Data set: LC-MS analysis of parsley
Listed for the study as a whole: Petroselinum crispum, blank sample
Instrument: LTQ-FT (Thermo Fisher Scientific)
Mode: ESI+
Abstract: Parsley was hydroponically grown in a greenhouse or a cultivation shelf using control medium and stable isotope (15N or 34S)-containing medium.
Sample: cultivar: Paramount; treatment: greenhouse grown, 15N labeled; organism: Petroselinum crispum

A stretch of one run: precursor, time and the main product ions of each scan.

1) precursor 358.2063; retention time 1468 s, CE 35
150.968, 100 / 312.902, 18 / 340.302, 37

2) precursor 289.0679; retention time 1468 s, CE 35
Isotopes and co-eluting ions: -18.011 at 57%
149.057, 20 / 157.066, 79 / 214.979, 16 / 225.040, 20 / 229.087, 18 / 243.076, 29 / 252.930, 15 / 261.174, 39 / 270.697, 100 / 271.299, 75

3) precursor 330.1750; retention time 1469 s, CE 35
102.081, 3 / 106.097, 3 / 151.042, 13 / 168.014, 5 / 286.313, 6 / 312.350, 100 / 313.079, 23

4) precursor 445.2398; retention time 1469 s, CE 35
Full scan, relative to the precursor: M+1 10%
133.085, 3 / 151.053, 100 / 313.048, 25 / 401.258, 5

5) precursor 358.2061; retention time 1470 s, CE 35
133.102, 3 / 151.060, 100 / 312.755, 17 / 339.669, 4

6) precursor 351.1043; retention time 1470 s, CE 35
156.928, 15 / 186.947, 7 / 189.079, 25 / 221.198, 9 / 236.936, 8 / 287.018, 13 / 307.194, 26 / 319.103, 45 / 331.264, 9 / 333.085, 100

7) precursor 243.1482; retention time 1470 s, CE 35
84.940, 21 / 99.009, 4 / 129.068, 28 / 145.054, 16 / 164.958, 6 / 169.131, 4 / 197.076, 100 / 215.154, 6 / 225.115, 28

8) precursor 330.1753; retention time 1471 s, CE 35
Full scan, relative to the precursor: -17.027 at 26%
102.044, 4 / 106.037, 4 / 151.072, 6 / 167.979, 5 / 198.154, 3 / 286.276, 4 / 311.320, 6 / 312.027, 7 / 312.663, 100

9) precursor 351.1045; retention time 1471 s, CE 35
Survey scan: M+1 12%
122.932, 14 / 157.000, 15 / 189.095, 45 / 217.176, 20 / 262.919, 15 / 301.026, 21 / 305.150, 20 / 307.195, 39 / 319.148, 53 / 333.274, 100

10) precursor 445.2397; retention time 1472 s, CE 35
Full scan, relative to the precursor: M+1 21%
151.059, 100 / 197.106, 3 / 313.022, 45 / 401.254, 13 / 427.179, 3

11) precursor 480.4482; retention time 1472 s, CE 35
165.066, 23 / 183.100, 100 / 184.074, 70 / 304.016, 22 / 305.253, 64 / 318.205, 25 / 362.031, 19 / 445.048, 22 / 461.976, 37 / 463.032, 27

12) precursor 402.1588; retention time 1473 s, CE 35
138.899, 6 / 186.910, 7 / 204.994, 100 / 215.259, 13 / 240.272, 4 / 286.132, 3 / 295.846, 3 / 383.171, 6 / 384.288, 10 / 384.973, 8

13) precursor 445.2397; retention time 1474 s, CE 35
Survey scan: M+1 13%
150.996, 100 / 197.151, 4 / 312.106, 4 / 312.918, 49 / 401.242, 9 / 427.185, 5

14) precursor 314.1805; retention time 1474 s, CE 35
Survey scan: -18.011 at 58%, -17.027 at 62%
135.009, 43 / 152.069, 18 / 250.982, 15 / 268.213, 21 / 269.146, 19 / 270.971, 31 / 272.890, 28 / 278.877, 100 / 300.147, 23 / 304.849, 13

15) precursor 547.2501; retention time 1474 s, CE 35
165.031, 11 / 183.050, 100 / 293.109, 3 / 309.310, 18 / 418.824, 4 / 428.964, 4 / 528.942, 42

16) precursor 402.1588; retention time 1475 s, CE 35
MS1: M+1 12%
126.878, 6 / 132.885, 7 / 138.982, 9 / 204.997, 100 / 214.949, 10 / 216.131, 9 / 296.351, 10 / 340.401, 28 / 366.880, 5 / 384.999, 17

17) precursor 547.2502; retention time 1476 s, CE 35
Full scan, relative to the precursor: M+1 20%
165.019, 12 / 182.959, 100 / 309.279, 8 / 344.672, 3 / 365.095, 4 / 528.521, 11 / 529.157, 21

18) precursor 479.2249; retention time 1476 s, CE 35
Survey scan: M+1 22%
147.057, 4 / 165.003, 16 / 183.088, 100 / 296.963, 4 / 461.136, 7

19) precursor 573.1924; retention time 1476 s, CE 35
164.927, 10 / 182.016, 4 / 183.014, 100 / 345.290, 3 / 555.193, 4

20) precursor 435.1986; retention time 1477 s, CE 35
137.147, 5 / 141.070, 22 / 147.021, 7 / 165.048, 22 / 183.000, 100 / 273.093, 14 / 407.087, 3 / 417.045, 13

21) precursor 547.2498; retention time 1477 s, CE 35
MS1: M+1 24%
165.054, 15 / 182.974, 100 / 344.723, 6 / 418.980, 4 / 528.857, 45

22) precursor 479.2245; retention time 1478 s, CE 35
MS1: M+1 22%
137.018, 3 / 147.033, 4 / 165.040, 20 / 183.030, 100 / 461.161, 5

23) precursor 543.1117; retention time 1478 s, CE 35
233.037, 6 / 309.026, 11 / 319.075, 5 / 337.013, 100 / 413.020, 81 / 525.224, 14

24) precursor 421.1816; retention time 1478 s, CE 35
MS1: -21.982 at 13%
137.043, 7 / 157.032, 5 / 165.056, 13 / 183.064, 100

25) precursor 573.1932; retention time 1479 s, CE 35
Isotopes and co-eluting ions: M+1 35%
164.975, 12 / 182.985, 100 / 345.114, 4 / 390.983, 4 / 410.966, 4

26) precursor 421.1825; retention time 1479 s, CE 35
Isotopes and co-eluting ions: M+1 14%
136.982, 8 / 165.010, 13 / 182.959, 100

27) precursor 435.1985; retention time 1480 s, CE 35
137.116, 7 / 141.068, 7 / 147.052, 4 / 164.992, 13 / 183.085, 100 / 207.209, 5 / 273.107, 6 / 389.148, 5 / 416.971, 11

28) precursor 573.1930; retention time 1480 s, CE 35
164.977, 10 / 182.940, 100 / 345.171, 4 / 555.134, 4

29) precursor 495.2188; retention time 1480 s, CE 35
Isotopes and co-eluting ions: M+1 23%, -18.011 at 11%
150.943, 100 / 164.941, 5 / 183.001, 38 / 311.972, 7 / 312.842, 40 / 319.153, 3 / 333.176, 5 / 459.205, 3 / 477.129, 10

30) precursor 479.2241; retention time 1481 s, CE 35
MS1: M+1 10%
137.108, 3 / 147.159, 5 / 164.926, 19 / 183.057, 100 / 296.828, 4 / 303.243, 3 / 461.234, 9

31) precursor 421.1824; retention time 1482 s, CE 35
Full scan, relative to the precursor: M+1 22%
136.949, 7 / 165.082, 14 / 182.992, 100

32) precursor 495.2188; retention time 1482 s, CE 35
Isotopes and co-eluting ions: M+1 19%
151.023, 100 / 164.981, 6 / 183.054, 42 / 185.147, 3 / 312.884, 64 / 477.007, 10

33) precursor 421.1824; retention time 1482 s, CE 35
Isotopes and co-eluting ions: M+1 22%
137.046, 6 / 146.996, 3 / 164.944, 14 / 165.976, 13 / 183.009, 93 / 184.099, 100

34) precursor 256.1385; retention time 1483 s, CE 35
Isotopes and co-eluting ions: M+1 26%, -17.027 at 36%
127.053, 9 / 130.152, 49 / 160.119, 19 / 195.962, 9 / 215.204, 11 / 221.009, 36 / 226.191, 10 / 228.030, 12 / 238.251, 64 / 239.000, 100

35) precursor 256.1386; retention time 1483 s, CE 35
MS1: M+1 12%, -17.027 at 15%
121.134, 11 / 130.156, 37 / 196.064, 8 / 207.250, 14 / 210.020, 12 / 211.018, 8 / 220.975, 8 / 228.996, 8 / 238.155, 55 / 239.048, 100

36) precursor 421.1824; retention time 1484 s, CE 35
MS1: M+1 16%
137.076, 8 / 138.028, 5 / 147.103, 3 / 157.918, 4 / 164.978, 11 / 166.049, 19 / 182.996, 98 / 184.142, 100 / 260.047, 3 / 404.032, 3

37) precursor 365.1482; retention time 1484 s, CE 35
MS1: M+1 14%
165.067, 5 / 182.981, 100 / 203.080, 18 / 231.100, 8 / 235.099, 5 / 279.034, 4 / 332.162, 4 / 333.170, 4 / 336.741, 5 / 347.043, 28

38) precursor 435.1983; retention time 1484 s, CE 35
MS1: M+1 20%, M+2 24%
136.977, 6 / 165.012, 16 / 182.997, 100 / 207.127, 4 / 389.190, 4 / 417.168, 8

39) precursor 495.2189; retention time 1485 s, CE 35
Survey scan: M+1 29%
151.006, 100 / 165.089, 6 / 183.073, 38 / 312.809, 60 / 477.083, 13

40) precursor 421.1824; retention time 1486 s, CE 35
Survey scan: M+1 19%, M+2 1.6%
136.944, 7 / 138.014, 5 / 146.990, 3 / 148.029, 3 / 164.943, 14 / 165.959, 22 / 182.996, 100 / 184.034, 94 / 304.038, 3 / 404.071, 7

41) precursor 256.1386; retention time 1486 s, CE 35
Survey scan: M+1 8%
127.148, 15 / 129.951, 83 / 143.030, 17 / 172.179, 21 / 172.937, 17 / 200.093, 30 / 210.106, 36 / 220.023, 17 / 238.155, 89 / 239.038, 100

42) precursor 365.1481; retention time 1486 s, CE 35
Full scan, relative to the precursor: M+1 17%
149.069, 7 / 165.004, 12 / 182.973, 100 / 185.069, 9 / 203.081, 13 / 216.945, 6 / 230.941, 13 / 264.943, 7 / 337.143, 9 / 347.026, 24

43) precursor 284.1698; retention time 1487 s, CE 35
149.173, 13 / 177.226, 14 / 239.028, 53 / 242.109, 14 / 247.289, 23 / 248.258, 32 / 249.040, 17 / 266.191, 32 / 266.920, 20 / 270.047, 100

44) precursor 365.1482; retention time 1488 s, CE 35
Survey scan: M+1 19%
137.024, 7 / 164.893, 6 / 183.079, 100 / 202.997, 18 / 230.967, 12 / 306.044, 17 / 319.197, 16 / 328.980, 10 / 332.872, 14 / 347.089, 55

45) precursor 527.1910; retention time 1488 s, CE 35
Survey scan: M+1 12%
164.924, 19 / 182.940, 100 / 409.055, 4

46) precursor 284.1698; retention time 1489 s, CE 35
177.096, 10 / 230.857, 13 / 238.135, 19 / 238.985, 77 / 249.128, 23 / 256.064, 11 / 265.256, 20 / 266.110, 46 / 267.170, 22 / 270.200, 100

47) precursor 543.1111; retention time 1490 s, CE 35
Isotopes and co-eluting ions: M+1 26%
233.096, 6 / 308.956, 13 / 319.048, 5 / 336.932, 100 / 412.212, 14 / 413.057, 63 / 524.321, 3 / 525.225, 10

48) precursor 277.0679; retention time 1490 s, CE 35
147.004, 11 / 165.166, 4 / 176.891, 19 / 209.934, 4 / 217.162, 3 / 231.068, 19 / 235.082, 100 / 241.192, 5 / 248.899, 15 / 259.113, 53

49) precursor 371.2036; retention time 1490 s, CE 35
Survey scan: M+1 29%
133.066, 100 / 165.005, 7 / 177.016, 11 / 182.982, 80 / 208.966, 10 / 265.096, 7 / 283.136, 8 / 310.357, 8 / 327.223, 8 / 353.306, 8

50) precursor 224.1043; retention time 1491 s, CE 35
152.053, 4 / 165.071, 12 / 178.092, 26 / 180.019, 7 / 182.861, 100 / 188.098, 4 / 200.851, 9 / 206.039, 37 / 207.087, 49 / 208.051, 50

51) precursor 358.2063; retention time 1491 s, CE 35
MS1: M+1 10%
151.028, 100 / 312.869, 15 / 340.377, 15

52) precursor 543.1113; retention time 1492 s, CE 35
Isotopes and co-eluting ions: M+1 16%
233.098, 5 / 309.031, 10 / 319.065, 6 / 336.016, 8 / 337.056, 100 / 412.197, 14 / 413.162, 66 / 525.143, 12

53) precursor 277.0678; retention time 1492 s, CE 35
132.963, 4 / 146.979, 8 / 171.081, 5 / 172.173, 4 / 176.896, 17 / 231.083, 21 / 235.167, 100 / 249.157, 11 / 259.076, 51 / 267.979, 5

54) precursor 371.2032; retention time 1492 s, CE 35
132.992, 100 / 165.018, 6 / 177.101, 21 / 183.027, 56 / 209.092, 9 / 265.095, 8 / 283.193, 6 / 327.132, 11 / 353.213, 18 / 354.390, 6

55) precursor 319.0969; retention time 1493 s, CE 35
122.977, 3 / 137.000, 7 / 146.969, 3 / 179.048, 48 / 196.898, 100 / 301.120, 10

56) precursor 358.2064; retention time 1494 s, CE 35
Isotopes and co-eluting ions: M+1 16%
150.987, 100 / 312.817, 18

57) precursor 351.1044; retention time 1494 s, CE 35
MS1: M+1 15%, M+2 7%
146.810, 5 / 171.130, 6 / 189.067, 18 / 192.775, 5 / 229.183, 6 / 305.351, 10 / 312.216, 5 / 319.276, 10 / 323.206, 15 / 333.111, 100

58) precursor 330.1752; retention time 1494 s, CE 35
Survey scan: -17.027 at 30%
105.878, 15 / 150.988, 44 / 167.976, 7 / 267.195, 5 / 283.821, 8 / 286.283, 14 / 294.164, 5 / 295.284, 6 / 311.268, 21 / 313.066, 100

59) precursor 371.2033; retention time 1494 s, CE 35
133.062, 100 / 164.973, 9 / 177.067, 9 / 183.088, 47 / 203.026, 13 / 209.137, 7 / 283.200, 9 / 325.367, 7 / 327.268, 12 / 353.149, 19

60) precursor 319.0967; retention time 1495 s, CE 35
122.962, 3 / 157.018, 6 / 178.981, 46 / 196.906, 100 / 273.138, 5 / 301.110, 13
